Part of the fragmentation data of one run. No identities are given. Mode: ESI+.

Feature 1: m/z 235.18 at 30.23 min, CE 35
85.92: 100
86.94: 6
213.81: 5

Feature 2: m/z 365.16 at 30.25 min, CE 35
126.92: 3
230.83: 23
231.94: 2
248.75: 51
249.61: 2
249.89: 3
302.96: 4
319.65: 3
320.56: 44
321.47: 3
321.75: 2
347.15: 3
348.00: 100
349.04: 8

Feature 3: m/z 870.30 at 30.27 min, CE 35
275.95: 3
286.91: 7
287.12: 6
288.06: 3
432.81: 5
438.14: 100
439.14: 18
522.92: 2
594.78: 4
645.04: 3
674.83: 2
708.14: 2
722.18: 2
852.16: 6

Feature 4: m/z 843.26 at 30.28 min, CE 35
286.99: 84
392.96: 3
410.84: 3
411.10: 4
411.23: 4
432.96: 100
594.80: 7
711.76: 3
795.17: 5
795.95: 4
824.03: 6
824.40: 6
824.84: 12
833.42: 4

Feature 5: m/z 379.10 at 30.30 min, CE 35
184.96: 29
216.88: 4
309.87: 100
310.90: 13
311.91: 30

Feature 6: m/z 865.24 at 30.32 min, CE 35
433.06: 37
434.01: 6
719.06: 100
719.98: 28
720.22: 31
721.14: 9
756.13: 2
821.08: 5

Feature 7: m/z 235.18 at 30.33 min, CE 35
85.91: 100
86.95: 5
213.96: 3

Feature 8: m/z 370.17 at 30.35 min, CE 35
159.01: 3
176.92: 15
270.90: 3
298.96: 2
326.11: 6
335.00: 100
336.13: 2
342.95: 2
352.63: 79

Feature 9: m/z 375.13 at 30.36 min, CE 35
199.03: 17
241.02: 3
307.86: 100
357.12: 3

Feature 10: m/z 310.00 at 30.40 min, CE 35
176.93: 20
201.91: 12
203.89: 24
243.93: 32
244.95: 23
245.92: 64
246.91: 20
266.86: 8
267.83: 77
268.85: 9
280.90: 11
281.91: 100
282.91: 10
289.52: 8

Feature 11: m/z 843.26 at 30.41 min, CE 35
286.97: 100
392.90: 8
432.94: 99
488.80: 6
489.08: 9
594.77: 17
710.73: 8
796.83: 8
797.05: 13
819.26: 8
824.26: 8
824.64: 18
824.99: 12
832.80: 10

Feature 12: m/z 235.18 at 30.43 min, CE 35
85.96: 100
86.97: 5

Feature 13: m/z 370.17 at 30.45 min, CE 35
159.12: 2
176.96: 14
335.03: 100
335.63: 2
336.01: 4
352.69: 80

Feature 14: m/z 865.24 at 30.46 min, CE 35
430.12: 4
431.00: 3
431.21: 3
433.14: 26
434.13: 5
719.10: 100
720.13: 31
721.13: 7

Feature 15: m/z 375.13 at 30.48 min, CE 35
195.06: 3
198.97: 21
307.82: 100
357.01: 4

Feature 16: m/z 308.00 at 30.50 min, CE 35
174.86: 13
180.04: 7
201.93: 34
208.00: 11
209.04: 14
215.99: 5
237.91: 5
243.97: 92
245.00: 27
246.03: 4
265.83: 64
266.83: 8
279.95: 100
280.95: 12

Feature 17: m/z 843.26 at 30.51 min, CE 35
287.04: 96
392.89: 5
411.05: 3
432.97: 100
534.91: 3
594.82: 16
680.71: 33
680.94: 35
710.72: 3
738.61: 3
824.61: 14
824.90: 21

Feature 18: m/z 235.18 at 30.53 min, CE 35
85.90: 100
86.95: 5
194.87: 2

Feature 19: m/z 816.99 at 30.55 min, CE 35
241.93: 8
343.95: 12
345.91: 18
347.89: 6
437.92: 48
439.00: 9
439.91: 100
440.88: 15
441.87: 42
442.90: 5
457.06: 5
531.82: 6
533.94: 14
535.86: 6

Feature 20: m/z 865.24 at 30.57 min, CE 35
430.08: 4
431.01: 4
431.16: 4
433.09: 32
434.00: 5
434.20: 5
675.09: 4
719.12: 100
720.14: 37
721.14: 10
821.07: 10
821.99: 4

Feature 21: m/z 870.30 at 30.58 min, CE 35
287.00: 4
402.01: 2
419.95: 3
432.90: 5
438.14: 100
439.08: 14
722.05: 2

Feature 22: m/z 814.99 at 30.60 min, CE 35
241.98: 7
341.81: 5
343.87: 15
345.88: 14
437.92: 100
438.87: 12
439.08: 11
439.84: 92
440.90: 8
441.85: 24
455.39: 6
457.67: 5
531.86: 13
533.89: 15

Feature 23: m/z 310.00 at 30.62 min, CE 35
176.90: 9
201.88: 20
203.86: 32
209.00: 13
243.99: 42
244.96: 30
245.92: 79
246.91: 23
266.83: 8
267.82: 72
268.81: 9
280.97: 14
281.91: 100
282.90: 15

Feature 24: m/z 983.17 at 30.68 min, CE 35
501.00: 4
502.99: 100

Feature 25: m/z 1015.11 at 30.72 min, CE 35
432.91: 10
534.87: 34
535.70: 7
535.94: 7
689.03: 5
690.01: 7
691.00: 100
691.96: 28
696.82: 11
850.70: 9
851.55: 6
851.83: 9
852.69: 77
853.69: 27

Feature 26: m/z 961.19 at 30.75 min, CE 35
269.12: 2
318.99: 100
478.45: 3
480.41: 10
480.85: 61
635.13: 2
692.31: 2
720.23: 3
739.64: 4
785.39: 3
796.77: 4
798.18: 5
800.18: 3
917.48: 2

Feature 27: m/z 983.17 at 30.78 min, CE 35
503.00: 100

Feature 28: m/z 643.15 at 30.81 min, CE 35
319.01: 100
319.92: 2
320.09: 2
480.96: 21
481.99: 3

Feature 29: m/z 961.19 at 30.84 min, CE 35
319.01: 100
460.94: 2
480.78: 51
609.00: 2
657.97: 3

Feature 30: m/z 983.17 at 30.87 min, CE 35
502.97: 100
504.03: 3
740.67: 2

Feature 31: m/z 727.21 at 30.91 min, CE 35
286.99: 52
317.04: 3
432.92: 100
449.01: 9
580.92: 5
594.89: 28

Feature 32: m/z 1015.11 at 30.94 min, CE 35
372.93: 4
432.92: 10
534.83: 35
535.80: 6
688.85: 6
689.96: 5
690.91: 95
691.91: 24
696.97: 12
697.86: 3
850.77: 8
851.84: 10
852.73: 100
853.72: 32

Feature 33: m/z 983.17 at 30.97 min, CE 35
500.96: 2
502.96: 100
504.02: 5
740.82: 2

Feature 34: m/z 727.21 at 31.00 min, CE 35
287.04: 45
317.02: 10
433.01: 100
448.99: 5
478.95: 5
564.96: 2
581.09: 2
594.82: 35

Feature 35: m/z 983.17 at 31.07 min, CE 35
500.97: 4
502.99: 100
503.98: 2

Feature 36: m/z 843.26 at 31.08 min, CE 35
287.01: 100
432.92: 92
594.61: 2
594.88: 5
680.90: 3
710.88: 2
832.75: 3
833.42: 2

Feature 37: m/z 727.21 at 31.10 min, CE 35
286.97: 42
432.96: 100
448.91: 3
594.83: 37

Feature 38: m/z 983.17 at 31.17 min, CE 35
500.99: 3
502.97: 100
504.00: 10
740.23: 2
740.84: 5

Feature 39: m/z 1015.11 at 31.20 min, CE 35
532.98: 2
534.94: 22
535.99: 4
688.87: 5
689.93: 3
690.92: 100
691.80: 23
692.02: 23
696.90: 4
697.17: 2
850.73: 4
851.82: 5
852.73: 67
853.71: 22

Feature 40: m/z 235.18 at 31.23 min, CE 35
85.91: 100
86.94: 5

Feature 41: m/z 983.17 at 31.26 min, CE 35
502.97: 100
504.05: 5
740.93: 3

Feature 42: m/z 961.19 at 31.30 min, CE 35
318.93: 100
327.65: 5
327.78: 6
364.09: 8
480.49: 23
480.85: 57
512.16: 7
526.07: 8
527.49: 7
638.06: 5
642.95: 7
816.04: 12
857.94: 6
943.31: 6

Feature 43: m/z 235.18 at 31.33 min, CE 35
85.94: 100
86.94: 5

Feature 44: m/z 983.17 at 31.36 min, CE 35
501.07: 2
503.00: 100
504.02: 6
740.80: 3

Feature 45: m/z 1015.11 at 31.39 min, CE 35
534.95: 21
535.90: 4
688.88: 4
689.09: 4
689.70: 3
690.04: 3
690.94: 100
691.92: 24
696.90: 3
850.56: 5
850.75: 4
851.82: 6
852.69: 58
853.69: 22

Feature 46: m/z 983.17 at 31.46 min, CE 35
501.00: 3
502.97: 100
504.00: 7
740.84: 3

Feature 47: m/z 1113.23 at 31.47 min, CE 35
487.02: 11
502.89: 3
503.08: 3
633.05: 100
633.99: 3

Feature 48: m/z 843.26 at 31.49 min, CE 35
286.92: 100
432.95: 95
594.72: 4
832.79: 2

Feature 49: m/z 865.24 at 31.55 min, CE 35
431.15: 3
433.05: 29
434.01: 5
434.99: 2
717.00: 6
717.20: 6
718.02: 2
719.06: 100
720.06: 37
720.77: 2
721.15: 10

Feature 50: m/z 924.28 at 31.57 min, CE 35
287.01: 85
311.05: 4
432.95: 100
473.05: 53
474.09: 11
491.95: 4
761.09: 4
761.92: 6
763.11: 5
775.66: 6
776.01: 5
777.90: 6
862.32: 4
905.24: 5

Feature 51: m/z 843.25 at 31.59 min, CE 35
287.01: 100
432.91: 100
433.90: 4
594.79: 3
595.00: 4
697.10: 2

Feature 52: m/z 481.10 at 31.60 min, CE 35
299.96: 3
318.98: 100
320.01: 6
341.03: 4
358.86: 7
439.83: 2

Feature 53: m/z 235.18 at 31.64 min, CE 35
85.92: 100
86.92: 6

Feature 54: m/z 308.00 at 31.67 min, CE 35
174.90: 13
179.96: 4
186.02: 6
201.87: 30
208.00: 10
209.00: 12
237.95: 4
243.92: 99
244.94: 23
264.98: 5
265.83: 69
266.86: 10
279.92: 100
280.92: 14

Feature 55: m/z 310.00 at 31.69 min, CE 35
176.83: 10
201.88: 15
203.92: 27
209.04: 10
243.99: 37
244.99: 22
246.00: 78
246.94: 16
265.03: 12
266.92: 11
267.90: 66
280.92: 15
281.83: 100
282.80: 10

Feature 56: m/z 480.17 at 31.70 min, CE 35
192.97: 18
205.04: 10
234.91: 13
291.08: 9
299.93: 33
311.02: 10
319.01: 84
323.05: 15
327.10: 9
341.05: 65
342.04: 9
358.95: 100
359.91: 13
439.84: 11

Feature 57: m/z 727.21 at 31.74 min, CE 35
287.01: 55
352.91: 4
382.99: 4
401.00: 8
418.96: 42
419.99: 6
432.96: 100
528.92: 6
529.08: 5
546.95: 7
547.17: 5
564.87: 32
580.95: 29
582.02: 4

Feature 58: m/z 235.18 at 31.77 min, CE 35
85.90: 100
86.95: 6

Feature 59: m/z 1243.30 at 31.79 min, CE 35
487.06: 15
488.00: 2
633.10: 100
634.05: 19

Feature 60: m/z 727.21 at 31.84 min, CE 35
287.00: 57
353.04: 4
383.00: 7
400.97: 4
401.17: 4
418.96: 48
419.97: 5
432.97: 100
529.00: 8
546.74: 4
547.00: 8
564.90: 36
580.96: 34
582.03: 4

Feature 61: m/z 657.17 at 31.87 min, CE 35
318.05: 4
332.99: 100
334.05: 3
356.83: 9
356.99: 8
494.71: 12
494.97: 17
508.91: 4
521.01: 3
612.87: 8
629.96: 5
631.21: 3
640.11: 4
640.92: 6

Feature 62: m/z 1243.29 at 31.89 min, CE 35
487.06: 23
488.10: 2
633.06: 100
634.06: 22

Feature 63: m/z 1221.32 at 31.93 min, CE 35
448.85: 20
449.16: 17
609.12: 100
609.95: 29
610.19: 84
610.73: 20
610.96: 29
810.76: 13
936.12: 17
1040.94: 14
1062.14: 11
1138.27: 10
1189.03: 11
1193.40: 11

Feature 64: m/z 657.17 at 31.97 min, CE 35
317.89: 2
318.12: 2
333.00: 100
494.82: 8

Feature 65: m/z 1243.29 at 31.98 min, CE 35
486.99: 17
633.04: 100
634.04: 18

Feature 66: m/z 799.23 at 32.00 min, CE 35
287.01: 98
432.96: 100
594.82: 3
594.99: 3
652.86: 4

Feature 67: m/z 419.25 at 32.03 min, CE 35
173.05: 19
201.00: 15
219.04: 100
220.05: 9
288.04: 16
289.10: 4
383.04: 5
401.11: 32
402.07: 6

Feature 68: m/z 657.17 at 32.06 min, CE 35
317.99: 3
333.00: 100
494.82: 9

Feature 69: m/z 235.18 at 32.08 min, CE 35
85.95: 100
86.94: 5

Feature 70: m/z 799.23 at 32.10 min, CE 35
286.99: 100
432.96: 99
594.78: 4
595.03: 3
636.02: 3
636.93: 3
652.82: 3
780.96: 3
782.49: 2

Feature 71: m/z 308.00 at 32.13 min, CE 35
174.95: 12
179.99: 4
201.87: 34
202.90: 2
208.01: 8
209.01: 12
222.91: 2
237.88: 3
243.91: 100
244.96: 25
265.84: 60
266.81: 6
279.88: 88
280.93: 12

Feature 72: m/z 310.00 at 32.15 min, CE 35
176.90: 14
201.84: 15
203.91: 23
208.95: 14
243.91: 40
244.92: 21
245.93: 74
246.96: 26
265.74: 9
266.86: 10
267.82: 61
280.99: 16
281.91: 100
283.00: 15

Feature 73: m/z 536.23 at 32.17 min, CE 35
286.97: 5
307.97: 52
308.95: 6
339.00: 3
341.09: 4
356.88: 6
357.12: 8
358.87: 3
389.03: 2
454.17: 2
488.99: 3
517.18: 4
517.95: 100
518.91: 15

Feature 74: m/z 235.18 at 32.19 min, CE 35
85.96: 100
86.88: 5

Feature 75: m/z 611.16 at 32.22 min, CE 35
194.97: 15
236.01: 7
236.21: 8
302.97: 20
365.10: 13
368.06: 13
397.16: 94
398.19: 30
436.08: 15
448.14: 100
448.97: 72
449.99: 9
577.25: 25
578.20: 10

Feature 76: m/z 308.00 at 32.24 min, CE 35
174.91: 10
201.91: 33
208.04: 13
209.04: 11
243.99: 89
244.95: 27
265.91: 65
279.91: 100
280.93: 8
285.47: 8
285.66: 8
286.10: 10
299.58: 94
299.99: 32

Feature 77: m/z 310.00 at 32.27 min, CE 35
201.83: 10
203.92: 22
243.99: 26
244.99: 19
246.00: 60
246.98: 12
267.91: 49
280.83: 9
281.03: 10
281.91: 89
285.56: 11
299.55: 100
300.10: 34
300.50: 12

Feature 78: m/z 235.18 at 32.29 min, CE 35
85.92: 100
86.91: 6

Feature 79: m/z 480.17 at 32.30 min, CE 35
186.97: 10
192.99: 18
234.90: 13
299.91: 23
310.92: 11
319.00: 69
323.00: 16
327.17: 10
341.05: 68
342.05: 12
358.88: 100
359.91: 19
437.91: 15
439.85: 25

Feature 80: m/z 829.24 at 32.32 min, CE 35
302.96: 94
448.96: 100
553.32: 3
610.85: 2
611.08: 3
625.94: 2

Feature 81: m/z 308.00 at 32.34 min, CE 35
174.87: 11
179.96: 4
201.90: 35
208.00: 6
209.02: 11
243.98: 96
244.99: 25
265.87: 72
266.88: 6
279.90: 100
280.91: 14
285.58: 5
299.49: 32
300.06: 11

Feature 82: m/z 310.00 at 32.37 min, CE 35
176.90: 17
201.83: 13
203.91: 28
208.94: 10
243.89: 25
244.11: 23
244.96: 18
245.97: 52
246.93: 14
267.84: 61
280.96: 15
281.91: 100
282.87: 11
299.58: 23

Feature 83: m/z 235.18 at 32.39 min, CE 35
85.91: 100
86.95: 5

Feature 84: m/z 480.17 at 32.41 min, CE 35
193.01: 19
205.04: 10
234.97: 13
299.99: 19
311.00: 13
318.99: 19
323.11: 14
326.98: 10
341.05: 63
342.06: 12
358.88: 100
359.83: 13
437.84: 10
439.91: 10

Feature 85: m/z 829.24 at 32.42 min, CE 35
256.99: 2
303.00: 98
448.95: 100
553.32: 2
682.96: 4
747.22: 2

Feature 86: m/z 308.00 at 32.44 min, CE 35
174.95: 13
179.97: 5
201.87: 37
208.03: 9
209.08: 12
237.91: 5
243.92: 100
244.93: 26
265.78: 73
266.79: 8
279.91: 99
280.90: 9
299.50: 7
300.04: 4

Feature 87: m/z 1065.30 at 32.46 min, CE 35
432.88: 40
433.12: 45
614.63: 20
785.19: 23
819.40: 29
856.70: 27
863.13: 24
863.38: 23
864.37: 43
948.13: 26
948.56: 35
950.66: 21
994.51: 100
1037.46: 92

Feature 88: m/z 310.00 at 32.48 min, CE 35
176.85: 24
201.93: 12
203.96: 24
208.96: 8
243.95: 27
244.99: 21
245.97: 67
246.88: 18
266.83: 8
267.86: 61
268.83: 7
280.92: 12
281.91: 100
282.88: 11

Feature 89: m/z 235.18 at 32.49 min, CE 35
85.93: 100
86.94: 4

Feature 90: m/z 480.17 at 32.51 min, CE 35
161.03: 12
193.08: 18
234.93: 12
281.91: 12
299.96: 40
311.03: 17
318.95: 69
323.09: 16
340.96: 74
342.00: 14
358.94: 100
359.87: 16
437.87: 15
439.86: 17

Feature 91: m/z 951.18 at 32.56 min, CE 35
487.01: 100
487.99: 6

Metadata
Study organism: Lotus japonicus
MS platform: LTQ-FT (Thermo Fisher Scientific)
Run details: organism: Lotus japonicus; tissue: stem; ecotype: MG-20
Dataset: Metabolic profiling of flavonoids in Lotus japonicus
